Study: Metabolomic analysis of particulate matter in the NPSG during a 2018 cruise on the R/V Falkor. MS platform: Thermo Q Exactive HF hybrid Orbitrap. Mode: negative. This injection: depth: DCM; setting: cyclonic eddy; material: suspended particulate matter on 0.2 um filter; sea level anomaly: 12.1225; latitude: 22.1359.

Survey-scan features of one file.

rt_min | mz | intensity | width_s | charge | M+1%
10.25 | 231.087 | 1.9e5 | 38 | - | -
10.25 | 239.106 | 9.5e4 | 6 | - | -
10.27 | 60.870 | 3.1e5 | 4 | - | -
10.27 | 143.070 | 3.0e5 | 73 | - | -
10.27 | 134.960 | 2.8e5 | 43 | - | -
10.27 | 103.998 | 1.0e5 | 6 | - | -
10.28 | 71.013 | 1.8e5 | 64 | - | -
10.28 | 135.944 | 1.1e5 | 25 | - | -
10.30 | 159.066 | 4.5e5 | 63 | - | -
10.30 | 202.073 | 1.6e5 | 10 | - | -
10.30 | 190.073 | 1.5e5 | 4 | - | -
10.30 | 152.046 | 1.4e5 | 12 | - | -
10.30 | 184.062 | 1.4e5 | 8 | - | -
10.30 | 137.035 | 1.3e5 | 12 | - | -
10.30 | 111.019 | 1.3e5 | 54 | - | -
10.30 | 200.094 | 1.1e5 | 6 | - | -
10.30 | 317.161 | 1.0e5 | 15 | - | -
10.30 | 217.072 | 9.7e4 | 52 | - | -
10.30 | 60.974 | 9.1e4 | 8 | - | -
10.31 | 121.028 | 3.3e5 | 86 | - | -
10.31 | 161.081 | 2.6e5 | 79 | - | -
10.31 | 257.939 | 1.4e5 | 25 | - | -
10.33 | 60.983 | 7.2e5 | 4 | - | -
10.33 | 165.019 | 5.0e5 | 55 | - | -
10.33 | 66.009 | 3.6e5 | 9 | - | -
10.33 | 60.974 | 1.3e5 | 23 | - | -
10.33 | 116.019 | 1.1e5 | 32 | - | -
10.33 | 100.039 | 9.3e4 | 14 | - | -
10.34 | 61.017 | 4.6e5 | 5 | - | -
10.34 | 83.993 | 1.2e5 | 35 | - | -
10.34 | 291.145 | 9.8e4 | 15 | - | -
10.36 | 346.872 | 5.3e5 | 94 | - | -
10.36 | 227.416 | 1.4e5 | 42 | - | -
10.37 | 277.130 | 2.2e5 | 174 | - | -
10.39 | 136.076 | 9.3e4 | 9 | - | -
10.40 | 60.983 | 7.4e5 | 5 | - | -
10.40 | 221.067 | 1.6e5 | 35 | - | -
10.40 | 154.947 | 1.2e5 | 14 | - | -
10.40 | 203.056 | 1.0e5 | 51 | - | -
10.42 | 96.911 | 2.6e5 | 12 | - | -
10.42 | 243.124 | 1.5e5 | 94 | - | -
10.42 | 61.004 | 1.5e5 | 13 | - | -
10.42 | 97.972 | 9.4e4 | 7 | - | -
10.43 | 147.029 | 3.7e5 | 24 | - | -
10.43 | 60.978 | 9.0e4 | 20 | - | -
10.43 | 146.045 | 9.0e4 | 12 | - | -
10.45 | 249.977 | 6.7e5 | 197 | - | -
10.45 | 76.969 | 5.9e5 | 136 | - | -
10.45 | 85.028 | 3.4e5 | 90 | - | -
10.45 | 166.054 | 2.0e5 | 72 | - | -
10.46 | 174.940 | 1.1e5 | 48 | - | -
10.46 | 185.154 | 9.8e4 | 25 | - | -
10.48 | 135.982 | 1.2e5 | 29 | - | -
10.48 | 83.993 | 1.1e5 | 5 | - | -
10.48 | 233.067 | 1.1e5 | 9 | - | -
10.49 | 61.002 | 5.8e5 | 13 | - | -
10.51 | 196.025 | 1.8e5 | 24 | - | -
10.53 | 134.864 | 6.0e5 | 4 | - | -
10.53 | 156.942 | 4.5e5 | 5 | - | -
10.53 | 172.976 | 3.7e5 | 7 | - | -
10.53 | 198.955 | 1.2e5 | 12 | - | -
10.53 | 237.124 | 9.6e4 | 53 | - | -
10.54 | 348.870 | 4.2e5 | 70 | - | -
10.54 | 60.975 | 1.7e5 | 11 | - | -
10.54 | 61.010 | 1.6e5 | 20 | - | -
10.54 | 61.009 | 1.4e5 | 25 | - | -
10.54 | 127.896 | 1.2e5 | 9 | - | -
10.54 | 128.034 | 1.1e5 | 29 | - | -
10.59 | 96.976 | 2.1e5 | 45 | - | -
10.59 | 89.023 | 1.7e5 | 124 | - | -
10.59 | 144.056 | 1.3e5 | 14 | - | -
10.60 | 133.984 | 6.8e5 | 190 | - | -
10.60 | 91.029 | 6.0e5 | 5 | - | -
10.60 | 92.024 | 4.4e5 | 5 | - | -
10.60 | 148.051 | 4.0e5 | 4 | - | -
10.60 | 65.013 | 4.0e5 | 6 | - | -
10.60 | 163.062 | 3.4e5 | 5 | - | -
10.60 | 136.051 | 3.3e5 | 5 | - | -
10.60 | 171.067 | 3.1e5 | 5 | - | -
10.60 | 122.035 | 2.8e5 | 4 | - | -
10.60 | 192.972 | 2.1e5 | 26 | - | -
10.60 | 333.156 | 1.2e5 | 68 | - | -
10.60 | 113.023 | 9.9e4 | 5 | - | -
10.62 | 60.967 | 6.1e5 | 6 | - | -
10.62 | 217.108 | 1.3e5 | 38 | - | -
10.62 | 157.086 | 1.1e5 | 50 | - | -
10.62 | 155.071 | 1.0e5 | 55 | - | -
10.63 | 61.017 | 3.5e5 | 15 | - | -
10.66 | 75.008 | 2.3e5 | 55 | - | -
10.66 | 61.027 | 2.1e5 | 14 | - | -
10.66 | 184.007 | 1.2e5 | 5 | - | -
10.66 | 335.172 | 9.5e4 | 10 | - | -
10.68 | 351.041 | 6.3e5 | 32 | - | -
10.72 | 132.867 | 4.7e5 | 4 | - | -
10.72 | 156.942 | 4.2e5 | 4 | - | -
10.72 | 172.957 | 3.2e5 | 39 | - | -
10.72 | 90.009 | 1.7e5 | 13 | - | -
10.72 | 273.135 | 1.3e5 | 56 | - | -
10.72 | 137.035 | 1.1e5 | 13 | - | -
10.72 | 172.062 | 9.1e4 | 16 | - | -
10.74 | 95.979 | 2.8e5 | 63 | - | -
10.75 | 114.935 | 2.5e5 | 115 | - | -
10.77 | 60.870 | 3.9e5 | 7 | - | -
10.77 | 275.114 | 1.2e5 | 14 | - | -
10.77 | 171.138 | 1.2e5 | 63 | - | -
10.80 | 185.082 | 2.2e5 | 35 | - | -
10.80 | 237.124 | 1.2e5 | 15 | - | -
10.81 | 227.420 | 1.6e5 | 32 | - | -
10.81 | 201.113 | 1.2e5 | 57 | - | -
10.81 | 135.982 | 1.1e5 | 12 | - | -
10.83 | 174.940 | 1.0e5 | 16 | - | -
10.83 | 263.114 | 9.7e4 | 15 | - | -
10.83 | 317.161 | 9.3e4 | 5 | - | -
10.84 | 155.071 | 9.9e4 | 13 | - | -
10.84 | 256.947 | 9.7e4 | 45 | - | -
10.86 | 61.001 | 7.2e5 | 6 | - | -
10.86 | 74.961 | 2.5e5 | 5 | - | -
10.86 | 61.036 | 1.8e5 | 62 | - | -
10.87 | 102.055 | 2.5e5 | 13 | - | -
10.87 | 171.102 | 1.7e5 | 14 | - | -
10.89 | 186.025 | 2.6e5 | 9 | - | -
10.89 | 60.957 | 1.9e5 | 17 | - | -
10.90 | 317.055 | 4.0e5 | 21 | - | -
10.90 | 61.017 | 3.1e5 | 7 | - | -
10.90 | 134.960 | 3.0e5 | 64 | - | -
10.90 | 156.000 | 2.7e5 | 179 | - | -
10.90 | 60.957 | 2.3e5 | 56 | - | -
10.90 | 61.009 | 1.4e5 | 21 | - | -
10.90 | 60.974 | 1.4e5 | 20 | - | -
10.90 | 198.956 | 9.8e4 | 26 | - | -
10.92 | 60.870 | 4.6e5 | 21 | - | -
10.92 | 235.119 | 1.1e5 | 9 | - | -
10.92 | 207.953 | 1.0e5 | 11 | - | -
10.92 | 217.072 | 9.1e4 | 14 | - | -
10.93 | 128.034 | 2.7e5 | 16 | - | -
10.93 | 94.913 | 2.1e5 | 18 | - | -
10.93 | 60.016 | 1.3e5 | 5 | - | -
10.93 | 136.076 | 1.1e5 | 34 | - | -
10.93 | 138.019 | 1.0e5 | 13 | - | -
10.95 | 112.998 | 9.8e4 | 17 | - | -
10.96 | 375.119 | 2.2e5 | 11 | - | -
10.98 | 61.001 | 5.3e5 | 4 | - | -
10.98 | 61.027 | 2.2e5 | 20 | - | -
10.98 | 116.019 | 1.0e5 | 14 | - | -
10.98 | 92.049 | 9.3e4 | 8 | - | -
10.99 | 92.024 | 5.1e5 | 10 | - | -
10.99 | 82.040 | 3.6e5 | 22 | - | -
10.99 | 389.127 | 2.6e5 | 11 | - | -
10.99 | 110.035 | 2.6e5 | 14 | - | -
10.99 | 96.911 | 2.5e5 | 18 | - | -
10.99 | 144.056 | 1.6e5 | 15 | - | -
10.99 | 60.974 | 1.3e5 | 7 | - | -
10.99 | 216.089 | 1.0e5 | 6 | - | -
11.01 | 91.029 | 7.1e5 | 8 | - | -
11.01 | 65.013 | 5.5e5 | 15 | - | -
11.01 | 148.051 | 5.1e5 | 7 | - | -
11.01 | 121.051 | 4.3e5 | 6 | - | -
11.01 | 66.009 | 4.1e5 | 15 | - | -
11.01 | 68.013 | 4.1e5 | 12 | - | -
11.01 | 122.035 | 4.1e5 | 8 | - | -
11.01 | 136.051 | 4.0e5 | 14 | - | -
11.01 | 130.040 | 4.0e5 | 5 | - | -
11.01 | 163.062 | 4.0e5 | 9 | - | -
11.01 | 134.035 | 3.9e5 | 12 | - | -
11.01 | 82.029 | 3.9e5 | 13 | - | -
11.01 | 120.056 | 3.5e5 | 13 | - | -
11.01 | 123.055 | 2.9e5 | 11 | - | -
11.01 | 150.066 | 2.7e5 | 17 | - | -
11.01 | 352.146 | 2.5e5 | 12 | - | -
11.01 | 108.019 | 2.4e5 | 5 | - | -
11.01 | 147.067 | 2.2e5 | 10 | - | -
11.01 | 90.009 | 2.2e5 | 9 | - | -
11.01 | 198.078 | 2.1e5 | 9 | - | -
11.01 | 162.067 | 2.1e5 | 13 | - | -
11.01 | 152.046 | 1.8e5 | 5 | - | -
11.01 | 172.062 | 1.8e5 | 8 | - | -
11.01 | 121.040 | 1.7e5 | 16 | - | -
11.01 | 149.046 | 1.6e5 | 15 | - | -
11.01 | 96.008 | 1.4e5 | 39 | - | -
11.01 | 202.073 | 1.4e5 | 11 | - | -
11.01 | 184.062 | 1.4e5 | 6 | - | -
11.01 | 119.024 | 1.3e5 | 5 | - | -
11.01 | 135.055 | 1.3e5 | 5 | - | -
11.01 | 190.073 | 1.3e5 | 14 | - | -
11.01 | 96.056 | 1.2e5 | 9 | - | -
11.01 | 146.035 | 1.0e5 | 11 | - | -
11.01 | 210.078 | 1.0e5 | 5 | - | -
11.01 | 273.099 | 9.8e4 | 16 | - | -
11.01 | 203.056 | 9.0e4 | 22 | - | -
11.02 | 157.051 | 4.1e5 | 9 | - | -
11.02 | 105.045 | 3.9e5 | 11 | - | -
11.02 | 171.067 | 3.7e5 | 10 | - | -
11.02 | 186.078 | 3.2e5 | 9 | - | -
11.02 | 93.008 | 2.0e5 | 10 | - | -
11.02 | 133.040 | 1.5e5 | 5 | - | -
11.02 | 146.071 | 1.4e5 | 7 | - | -
11.02 | 89.013 | 1.4e5 | 14 | - | -
11.02 | 97.040 | 1.4e5 | 19 | - | -
11.02 | 134.071 | 1.3e5 | 10 | - | -
11.02 | 213.089 | 1.0e5 | 5 | - | -
11.02 | 100.039 | 9.5e4 | 13 | - | -
11.04 | 60.967 | 5.0e5 | 5 | - | -
11.04 | 61.010 | 1.3e5 | 8 | - | -
11.05 | 289.130 | 1.6e5 | 88 | - | -
11.07 | 61.008 | 1.6e5 | 25 | - | -
11.07 | 60.979 | 1.4e5 | 14 | - | -
11.07 | 153.018 | 1.1e5 | 19 | - | -
11.08 | 61.017 | 3.5e5 | 10 | - | -
11.08 | 155.070 | 1.1e5 | 10 | - | -
11.10 | 187.097 | 1.5e5 | 27 | - | -
11.11 | 72.008 | 1.2e5 | 16 | - | -
11.11 | 117.003 | 1.0e5 | 44 | - | -
11.13 | 87.044 | 3.4e5 | 118 | - | -
11.13 | 61.027 | 2.9e5 | 22 | - | -
11.13 | 127.039 | 2.7e5 | 91 | - | -
11.13 | 143.107 | 2.5e5 | 192 | - | -
11.13 | 158.008 | 1.3e5 | 85 | - | -
11.13 | 245.103 | 1.2e5 | 34 | - | -
11.14 | 93.033 | 2.6e5 | 72 | - | -
11.16 | 191.056 | 5.7e5 | 100 | - | -
11.17 | 131.034 | 5.9e5 | 28 | - | -
11.17 | 83.993 | 1.3e5 | 50 | - | -
11.17 | 94.963 | 1.3e5 | 77 | - | -
11.19 | 145.051 | 5.0e5 | 7 | - | -
11.19 | 118.040 | 4.8e5 | 5 | - | -
11.19 | 132.029 | 2.0e5 | 15 | - | -
11.19 | 202.073 | 1.4e5 | 8 | - | -
11.20 | 60.870 | 5.8e5 | 7 | - | -
11.22 | 60.976 | 1.4e5 | 6 | - | -
11.22 | 291.145 | 9.7e4 | 5 | - | -
11.22 | 112.998 | 9.6e4 | 7 | - | -
11.23 | 166.927 | 1.1e5 | 8 | - | -
11.25 | 61.002 | 4.2e5 | 7 | - | -
11.25 | 135.982 | 1.3e5 | 70 | - | -
11.25 | 208.950 | 9.7e4 | 13 | - | -
11.25 | 112.922 | 9.2e4 | 4 | - | -
11.29 | 256.947 | 9.2e4 | 9 | - | -
11.31 | 60.957 | 2.2e5 | 16 | - | -
11.31 | 227.418 | 1.9e5 | 24 | - | -
11.32 | 237.124 | 1.0e5 | 20 | - | -
11.36 | 60.975 | 1.4e5 | 37 | - | -
11.36 | 61.009 | 1.4e5 | 16 | - | -
11.36 | 217.108 | 1.1e5 | 34 | - | -
11.37 | 155.071 | 9.5e4 | 17 | - | -
11.39 | 117.003 | 1.0e5 | 8 | - | -
11.40 | 60.870 | 4.7e5 | 9 | - | -
11.40 | 177.040 | 2.3e5 | 72 | - | -
11.40 | 138.066 | 1.6e5 | 18 | - | -
11.42 | 60.016 | 1.0e5 | 9 | - | -
11.43 | 68.013 | 5.2e5 | 7 | - | -
11.43 | 65.013 | 4.5e5 | 22 | - | -
11.43 | 66.009 | 4.3e5 | 11 | - | -
11.43 | 148.051 | 3.7e5 | 14 | - | -
11.43 | 136.051 | 3.3e5 | 8 | - | -
11.43 | 65.997 | 3.3e5 | 8 | - | -
11.43 | 95.024 | 2.3e5 | 14 | - | -
11.43 | 108.019 | 2.0e5 | 14 | - | -
11.43 | 111.055 | 1.5e5 | 8 | - | -
11.43 | 174.940 | 1.2e5 | 54 | - | -
11.43 | 97.040 | 1.1e5 | 14 | - | -
11.43 | 137.035 | 1.1e5 | 8 | - | -
11.45 | 189.040 | 2.3e5 | 97 | - | -
11.46 | 121.043 | 6.2e5 | 4 | - | -
11.46 | 173.008 | 2.2e5 | 6 | - | -
11.46 | 157.015 | 1.7e5 | 57 | - | -
11.48 | 190.974 | 5.1e5 | 180 | - | -
11.48 | 60.967 | 3.7e5 | 7 | - | -
11.48 | 61.005 | 1.7e5 | 14 | - | -
11.48 | 60.974 | 1.5e5 | 11 | - | -
11.48 | 171.138 | 1.5e5 | 58 | - | -
11.48 | 113.060 | 1.5e5 | 13 | - | -
11.49 | 96.911 | 4.0e5 | 7 | - | -
11.49 | 94.913 | 2.9e5 | 10 | - | -
11.49 | 83.049 | 1.1e5 | 12 | - | -
11.49 | 208.950 | 1.0e5 | 14 | - | -
11.51 | 168.004 | 9.2e4 | 11 | - | -
11.52 | 60.870 | 5.0e5 | 12 | - | -
11.52 | 60.968 | 3.9e5 | 7 | - | -
11.52 | 207.953 | 1.1e5 | 14 | - | -
11.54 | 99.044 | 2.8e5 | 31 | - | -
11.54 | 61.036 | 1.8e5 | 22 | - | -
11.54 | 61.009 | 1.4e5 | 14 | - | -
11.55 | 136.076 | 1.1e5 | 11 | - | -
11.57 | 189.077 | 1.5e5 | 19 | - | -
11.58 | 77.053 | 2.0e5 | 15 | - | -
11.60 | 105.959 | 2.2e5 | 57 | - | -
11.60 | 93.960 | 1.2e5 | 11 | - | -
11.60 | 333.156 | 1.1e5 | 23 | - | -
11.61 | 148.032 | 1.2e5 | 34 | - | -
11.63 | 186.078 | 1.9e5 | 31 | - | -
11.63 | 155.071 | 1.1e5 | 12 | - | -
11.64 | 177.077 | 1.7e5 | 37 | - | -
11.64 | 171.102 | 1.5e5 | 102 | - | -
11.64 | 113.060 | 9.6e4 | 5 | - | -
11.67 | 135.970 | 2.7e5 | 126 | - | -
11.67 | 117.003 | 1.0e5 | 14 | - | -
11.69 | 80.011 | 7.1e5 | 5 | - | -
11.69 | 156.942 | 6.4e5 | 4 | - | -
11.69 | 60.967 | 4.9e5 | 10 | - | -
11.69 | 172.976 | 4.4e5 | 4 | - | -
11.69 | 132.867 | 4.1e5 | 4 | - | -
11.69 | 142.962 | 2.7e5 | 4 | - | -
11.69 | 198.956 | 1.7e5 | 11 | - | -
11.70 | 61.017 | 5.6e5 | 6 | - | -
11.70 | 60.870 | 5.4e5 | 11 | - | -
11.70 | 115.075 | 4.6e5 | 142 | - | -
11.70 | 157.086 | 1.4e5 | 36 | - | -
11.75 | 73.028 | 4.8e5 | 122 | - | -
11.75 | 93.033 | 3.0e5 | 104 | - | -
11.75 | 171.015 | 2.4e5 | 12 | - | -
11.75 | 147.067 | 1.6e5 | 29 | - | -
11.75 | 152.947 | 1.1e5 | 5 | - | -
11.75 | 138.066 | 1.1e5 | 13 | - | -
11.76 | 131.035 | 2.6e5 | 10 | - | -
11.76 | 101.023 | 2.2e5 | 153 | - | -
11.76 | 249.970 | 2.1e5 | 15 | - | -
11.76 | 149.046 | 1.2e5 | 13 | - | -
11.76 | 245.103 | 9.6e4 | 32 | - | -
11.78 | 145.013 | 1.2e5 | 6 | - | -
11.78 | 136.076 | 1.1e5 | 5 | - | -
11.78 | 148.032 | 9.2e4 | 5 | - | -
11.79 | 60.978 | 1.3e5 | 12 | - | -
11.79 | 127.896 | 9.5e4 | 16 | - | -
11.81 | 243.124 | 1.6e5 | 15 | - | -
11.81 | 112.985 | 9.2e4 | 9 | - | -
11.82 | 61.002 | 3.9e5 | 5 | - | -
11.82 | 116.019 | 1.6e5 | 43 | - | -
11.82 | 100.039 | 9.1e4 | 24 | - | -
11.84 | 91.029 | 5.8e5 | 18 | - | -
11.84 | 130.040 | 4.3e5 | 5 | - | -
11.84 | 136.051 | 4.0e5 | 6 | - | -
11.84 | 157.051 | 3.2e5 | 13 | - | -
11.84 | 90.009 | 2.2e5 | 7 | - | -
11.84 | 111.055 | 1.5e5 | 15 | - | -
11.84 | 202.073 | 1.4e5 | 9 | - | -
11.84 | 160.051 | 1.4e5 | 15 | - | -
11.84 | 144.056 | 1.3e5 | 23 | - | -
11.85 | 284.268 | 1.8e5 | 67 | - | -
11.85 | 60.974 | 1.7e5 | 24 | - | -
11.87 | 131.036 | 3.4e5 | 5 | - | -
11.87 | 118.040 | 3.3e5 | 16 | - | -
11.87 | 191.975 | 2.4e5 | 99 | - | -
11.87 | 103.039 | 1.3e5 | 99 | - | -
11.87 | 172.062 | 1.0e5 | 14 | - | -
11.90 | 141.965 | 9.7e4 | 7 | - | -
11.91 | 61.017 | 4.3e5 | 5 | - | -
11.91 | 60.980 | 1.4e5 | 7 | - | -
11.93 | 61.027 | 2.3e5 | 38 | - | -
11.93 | 155.071 | 1.1e5 | 11 | - | -
11.94 | 125.899 | 2.4e5 | 30 | - | -
11.94 | 150.959 | 1.7e5 | 100 | - | -
11.94 | 208.950 | 1.2e5 | 13 | - | -
11.94 | 111.044 | 9.0e4 | 13 | - | -
11.96 | 339.905 | 2.9e5 | 92 | - | -
11.99 | 103.003 | 7.3e5 | 54 | - | -
11.99 | 256.236 | 2.0e5 | 123 | - | -
11.99 | 61.009 | 1.4e5 | 22 | - | -
12.00 | 121.040 | 9.4e4 | 7 | - | -
12.02 | 199.170 | 2.9e5 | 81 | - | -
12.02 | 83.049 | 1.1e5 | 27 | - | -
12.03 | 145.051 | 5.9e5 | 9 | - | -
12.03 | 131.035 | 4.5e5 | 4 | - | -
12.03 | 157.051 | 3.4e5 | 9 | - | -
12.03 | 118.040 | 3.3e5 | 8 | - | -
12.03 | 133.051 | 1.9e5 | 9 | - | -
12.03 | 162.067 | 1.8e5 | 9 | - | -
12.03 | 160.051 | 1.7e5 | 7 | - | -
12.03 | 187.061 | 1.6e5 | 43 | - | -
12.03 | 116.024 | 1.6e5 | 7 | - | -
12.03 | 186.078 | 1.5e5 | 10 | - | -
12.03 | 213.089 | 1.1e5 | 11 | - | -
12.03 | 333.156 | 9.0e4 | 15 | - | -
12.05 | 132.867 | 5.4e5 | 4 | - | -
12.05 | 189.077 | 1.8e5 | 8 | - | -
12.05 | 217.108 | 1.0e5 | 15 | - | -
12.05 | 560.877 | 9.6e4 | 6 | - | -
12.06 | 61.004 | 1.8e5 | 14 | - | -
12.06 | 61.010 | 1.5e5 | 15 | - | -
12.06 | 273.135 | 1.1e5 | 47 | - | -
12.08 | 144.056 | 1.5e5 | 5 | - | -
12.08 | 149.046 | 1.5e5 | 7 | - | -
12.09 | 115.003 | 1.3e5 | 29 | - | -
12.11 | 165.019 | 3.1e5 | 20 | - | -
12.11 | 291.145 | 9.2e4 | 8 | - | -
12.11 | 174.940 | 9.0e4 | 9 | - | -
12.12 | 83.993 | 1.2e5 | 19 | - | -
12.14 | 243.124 | 1.5e5 | 30 | - | -
12.14 | 61.005 | 1.5e5 | 15 | - | -
12.15 | 60.979 | 1.3e5 | 28 | - | -
12.15 | 237.124 | 1.1e5 | 15 | - | -
12.17 | 61.017 | 4.5e5 | 5 | - | -
12.17 | 259.119 | 2.1e5 | 60 | - | -
12.17 | 227.415 | 1.7e5 | 31 | - | -
12.17 | 245.103 | 1.1e5 | 6 | - | -
12.17 | 136.076 | 1.1e5 | 9 | - | -
12.17 | 233.103 | 9.9e4 | 23 | - | -
12.20 | 60.974 | 1.7e5 | 31 | - | -
12.20 | 160.979 | 1.2e5 | 44 | - | -
12.20 | 127.896 | 1.0e5 | 7 | - | -
12.23 | 96.008 | 1.7e5 | 12 | - | -
